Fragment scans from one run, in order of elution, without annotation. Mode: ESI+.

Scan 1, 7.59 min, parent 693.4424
* 693.4406 | 1000
* 691.4664 | 112
* 690.9612 | 123
* 690.4872 | 46
* 690.4415 | 21
* 689.4841 | 25
* 682.4512 | 13
* 312.2998 | 58
* 311.2941 | 260
* 309.2766 | 11
* 221.1388 | 21
* 199.1217 | 11
* 177.1129 | 35
* 133.0870 | 32
* 89.0594 | 23

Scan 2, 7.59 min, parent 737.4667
* 737.4681 | 1000
* 735.9142 | 8
* 735.4973 | 147
* 734.9901 | 140
* 734.5123 | 112
* 733.5096 | 84
* 727.4653 | 11
* 726.9702 | 16
* 726.4778 | 16
* 595.3215 | 11
* 485.3156 | 9
* 421.2408 | 8
* 342.1926 | 10
* 313.3060 | 15
* 312.2950 | 42
* 311.2930 | 204
* 311.2387 | 8
* 309.2833 | 16
* 298.1672 | 10
* 285.2786 | 12
* 254.1442 | 10
* 221.1359 | 17
* 215.1279 | 11
* 177.1129 | 25
* 166.0936 | 8
* 155.1024 | 9
* 133.0861 | 25
* 117.0911 | 12
* 89.0602 | 22
* 87.0443 | 9

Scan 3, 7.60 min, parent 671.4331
* 671.4272 | 1000
* 669.4504 | 86
* 668.9500 | 103
* 668.4244 | 18
* 312.2970 | 74
* 311.2945 | 368
* 221.1367 | 15
* 177.1140 | 25
* 133.0841 | 42
* 89.0593 | 46

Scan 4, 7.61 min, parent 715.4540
* 715.4536 | 1000
* 713.4762 | 120
* 712.9753 | 156
* 712.5368 | 10
* 712.4435 | 21
* 704.9713 | 8
* 704.4615 | 25
* 682.9458 | 10
* 682.4548 | 10
* 387.2778 | 8
* 312.2978 | 51
* 311.2943 | 185
* 309.2802 | 25
* 254.1425 | 8
* 243.1512 | 9
* 215.1267 | 9
* 210.1139 | 11
* 177.1098 | 14
* 133.0842 | 28
* 89.0574 | 14

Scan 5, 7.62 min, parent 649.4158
* 649.4134 | 1000
* 647.4433 | 80
* 646.9359 | 99
* 646.4545 | 60
* 645.9019 | 15
* 638.9227 | 15
* 638.4210 | 15
* 313.2982 | 13
* 312.2973 | 65
* 311.2931 | 246
* 309.2761 | 13
* 221.1398 | 21
* 177.1116 | 33
* 133.0841 | 26
* 117.0899 | 13
* 89.0601 | 17

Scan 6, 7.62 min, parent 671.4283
* 671.4281 | 1000
* 669.4539 | 65
* 668.9502 | 97
* 668.4221 | 15
* 660.9419 | 22
* 660.4337 | 15
* 312.2962 | 59
* 311.2947 | 263
* 309.2768 | 13
* 221.1357 | 12
* 177.1141 | 15
* 133.0863 | 29
* 89.0591 | 29

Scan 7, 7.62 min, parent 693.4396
* 693.4398 | 1000
* 691.4629 | 117
* 690.9590 | 144
* 690.4880 | 97
* 689.4844 | 61
* 683.4534 | 11
* 682.4586 | 19
* 312.2995 | 68
* 311.2944 | 229
* 309.2789 | 16
* 298.1680 | 13
* 243.1534 | 9
* 199.1297 | 11
* 177.1099 | 17
* 133.0850 | 30
* 89.0601 | 12

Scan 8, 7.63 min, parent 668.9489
* 668.9538 | 410
* 667.4153 | 124
* 666.4622 | 43
* 666.4059 | 43
* 665.9297 | 55
* 665.4326 | 47
* 660.9385 | 112
* 660.4407 | 69
* 312.2957 | 225
* 311.2943 | 1000
* 309.2773 | 53
* 297.2807 | 74
* 283.2592 | 55
* 184.0751 | 58
* 177.1113 | 57
* 133.0848 | 198
* 89.0610 | 123

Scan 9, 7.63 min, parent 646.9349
* 646.9371 | 339
* 644.4682 | 40
* 643.4826 | 44
* 643.4111 | 50
* 638.9274 | 88
* 638.4207 | 88
* 313.3015 | 40
* 312.2989 | 177
* 311.2948 | 1000
* 309.2785 | 67
* 221.1357 | 57
* 177.1095 | 119
* 175.1361 | 44
* 133.0844 | 150
* 117.0904 | 46
* 89.0587 | 78

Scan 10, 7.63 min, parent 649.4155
* 649.4142 | 1000
* 647.4399 | 76
* 646.9370 | 91
* 646.4608 | 71
* 646.3985 | 18
* 645.9096 | 11
* 645.4514 | 9
* 638.9279 | 12
* 638.4254 | 16
* 312.2965 | 64
* 311.2943 | 203
* 221.1388 | 13
* 177.1107 | 34
* 175.1323 | 9
* 133.0847 | 32
* 89.0599 | 30

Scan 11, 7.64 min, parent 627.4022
* 627.4004 | 1000
* 625.4221 | 77
* 624.9202 | 58
* 624.3857 | 13
* 624.0375 | 34
* 623.8876 | 18
* 312.2956 | 62
* 311.2944 | 266
* 221.1320 | 17
* 177.1120 | 27
* 133.0867 | 35
* 89.0606 | 22

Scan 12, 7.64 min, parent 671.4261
* 671.4261 | 1000
* 669.4489 | 84
* 668.9475 | 89
* 668.4244 | 16
* 667.9056 | 15
* 660.9365 | 12
* 660.4434 | 17
* 377.2135 | 9
* 312.2967 | 52
* 311.2933 | 199
* 309.2788 | 17
* 254.1410 | 13
* 243.1562 | 8
* 221.1350 | 12
* 177.1120 | 21
* 155.0977 | 8
* 133.0853 | 20
* 89.0610 | 19

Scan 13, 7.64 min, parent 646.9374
* 646.9364 | 246
* 644.4857 | 50
* 644.4471 | 53
* 644.3973 | 50
* 643.4771 | 66
* 643.4190 | 72
* 638.9296 | 66
* 638.4188 | 69
* 312.2982 | 234
* 311.2934 | 1000
* 309.2740 | 46
* 199.1302 | 56
* 177.1097 | 112
* 133.0841 | 131
* 89.0592 | 88

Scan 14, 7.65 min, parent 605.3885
* 605.3878 | 1000
* 603.4163 | 37
* 602.9078 | 35
* 602.4341 | 92
* 594.3932 | 14
* 312.2958 | 66
* 311.2944 | 241
* 309.2768 | 17
* 199.1288 | 12
* 177.1126 | 22
* 133.0837 | 42
* 124.0811 | 12
* 89.0618 | 12

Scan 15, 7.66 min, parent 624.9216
* 624.9222 | 41
* 623.0295 | 162
* 622.0291 | 1000
* 540.0058 | 73
* 311.2944 | 132

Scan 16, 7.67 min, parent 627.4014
* 627.4006 | 1000
* 625.4311 | 57
* 624.9189 | 28
* 624.3906 | 21
* 624.0275 | 37
* 623.8857 | 13
* 616.9055 | 12
* 616.4158 | 20
* 443.3596 | 8
* 425.3463 | 9
* 387.2702 | 10
* 312.2962 | 61
* 311.2936 | 198
* 221.1374 | 11
* 177.1102 | 16
* 133.0878 | 21
* 89.0606 | 26

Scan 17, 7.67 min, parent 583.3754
* 583.3752 | 1000
* 581.4023 | 27
* 580.8951 | 17
* 572.8859 | 11
* 313.3011 | 10
* 312.2968 | 69
* 311.2937 | 257
* 283.2685 | 11
* 254.1434 | 12
* 221.1356 | 21
* 199.1234 | 17
* 177.1143 | 26
* 133.0859 | 33
* 89.0603 | 24

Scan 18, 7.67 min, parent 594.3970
* 592.3935 | 89
* 591.8605 | 94
* 591.3758 | 100
* 415.2521 | 58
* 377.2112 | 41
* 312.2965 | 271
* 311.2935 | 1000
* 297.2756 | 79
* 284.2613 | 45
* 283.2684 | 50
* 232.1353 | 45
* 221.1348 | 63
* 188.1047 | 48
* 177.1093 | 97
* 166.0910 | 47
* 133.0862 | 85
* 89.0599 | 136
* 85.0988 | 77

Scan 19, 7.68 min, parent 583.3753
* 583.3743 | 1000
* 581.3997 | 39
* 580.8994 | 33
* 579.8585 | 10
* 343.2501 | 12
* 313.3044 | 14
* 312.2974 | 63
* 311.2941 | 250
* 199.1258 | 20
* 177.1098 | 12
* 133.0849 | 20
* 89.0613 | 28

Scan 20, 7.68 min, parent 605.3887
* 605.3873 | 1000
* 603.4269 | 33
* 602.9074 | 43
* 602.4319 | 85
* 594.3992 | 12
* 313.2980 | 10
* 312.2955 | 48
* 311.2938 | 253
* 199.1245 | 12
* 177.1113 | 31
* 133.0843 | 40
* 89.0601 | 17

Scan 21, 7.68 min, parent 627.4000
* 627.4007 | 1000
* 625.4184 | 62
* 625.0300 | 10
* 624.9175 | 54
* 624.4209 | 14
* 624.3879 | 14
* 624.0320 | 75
* 623.8850 | 14
* 623.8510 | 13
* 616.9102 | 15
* 616.4103 | 14
* 594.3887 | 11
* 572.3827 | 13
* 465.2758 | 9
* 439.3522 | 19
* 437.3406 | 12
* 359.2029 | 10
* 312.2986 | 52
* 311.2930 | 161
* 309.2775 | 20
* 289.9422 | 11
* 254.1397 | 12
* 221.1319 | 10
* 213.1069 | 9
* 177.1094 | 18
* 166.0904 | 15
* 155.0987 | 12
* 133.0825 | 26
* 89.0647 | 11
* 81.0702 | 9

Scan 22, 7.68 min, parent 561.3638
* 561.3611 | 1000
* 559.4064 | 44
* 558.4059 | 83
* 550.8717 | 15
* 550.3712 | 13
* 313.3001 | 24
* 312.2954 | 71
* 311.2944 | 308
* 221.1315 | 17
* 210.1144 | 17
* 199.1260 | 15
* 177.1120 | 36
* 133.0859 | 82
* 89.0583 | 19
* 80.0523 | 13

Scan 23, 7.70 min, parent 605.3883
* 605.3883 | 1000
* 603.4182 | 38
* 602.9101 | 50
* 602.8075 | 8
* 602.4354 | 40
* 602.3882 | 15
* 601.8527 | 6
* 601.4200 | 9
* 594.8937 | 23
* 594.4011 | 22
* 585.3402 | 9
* 365.2615 | 14
* 343.2472 | 12
* 334.9818 | 6
* 313.3026 | 9
* 312.3004 | 56
* 311.2943 | 152
* 309.2824 | 11
* 283.1736 | 7
* 254.1422 | 7
* 232.1269 | 8
* 183.2146 | 8
* 177.1150 | 9
* 155.1038 | 8
* 135.1201 | 7
* 133.0890 | 11
* 131.0769 | 8
* 97.1013 | 6
* 89.0602 | 15

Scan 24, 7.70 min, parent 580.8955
* 580.8881 | 154
* 579.3616 | 87
* 578.3491 | 44
* 577.3854 | 59
* 572.8877 | 146
* 572.3823 | 52
* 409.2882 | 71
* 312.2992 | 333
* 311.2955 | 1000
* 309.2762 | 62
* 177.1111 | 135
* 133.0862 | 80
* 89.0580 | 75

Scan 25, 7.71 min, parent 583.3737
* 583.3745 | 1000
* 581.4523 | 8
* 581.3997 | 39
* 580.8883 | 31
* 580.3582 | 14
* 572.8889 | 21
* 572.3895 | 20
* 550.3668 | 8
* 312.2970 | 40
* 311.2940 | 204
* 309.2736 | 10
* 239.1495 | 9
* 232.1287 | 9
* 177.1092 | 34
* 166.0866 | 9
* 133.0832 | 25
* 89.0608 | 16

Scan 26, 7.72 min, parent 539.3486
* 539.3487 | 1000
* 537.3718 | 16
* 536.8733 | 12
* 528.3552 | 11
* 312.2972 | 45
* 311.2948 | 258
* 177.1114 | 19
* 133.0851 | 25
* 89.0603 | 34

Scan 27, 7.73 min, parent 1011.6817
* 1011.6799 | 1000
* 1009.6711 | 12
* 1009.1478 | 6
* 1008.7736 | 9
* 1008.7244 | 12
* 1008.6527 | 20
* 1007.7075 | 24
* 727.4105 | 7
* 312.2961 | 9
* 311.2929 | 40
* 309.2743 | 13

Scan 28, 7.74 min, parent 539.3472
* 539.3485 | 1000
* 537.3777 | 33
* 481.2809 | 9
* 312.2990 | 48
* 311.2949 | 217
* 221.1514 | 12
* 216.1362 | 9
* 133.0849 | 32
* 95.0848 | 10
* 90.0607 | 9
* 89.0595 | 20

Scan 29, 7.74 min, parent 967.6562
* 967.6545 | 1000
* 965.6330 | 13
* 964.7100 | 12
* 964.6158 | 15
* 963.7011 | 15
* 963.6183 | 14
* 684.3978 | 6
* 683.4239 | 5
* 683.3752 | 6
* 312.3004 | 9
* 311.2931 | 20
* 309.2784 | 14
* 133.0859 | 12

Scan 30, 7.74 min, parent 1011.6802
* 1011.6796 | 1000
* 1009.6668 | 18
* 1009.6002 | 6
* 1008.7194 | 13
* 1008.6439 | 23
* 1008.5807 | 5
* 1007.7303 | 33
* 1007.6389 | 18
* 1006.6508 | 6
* 990.7111 | 5
* 727.4135 | 6
* 415.2758 | 6
* 312.2985 | 26
* 311.2985 | 46
* 309.2776 | 11
* 171.0962 | 5
* 133.0851 | 6
* 89.0601 | 5
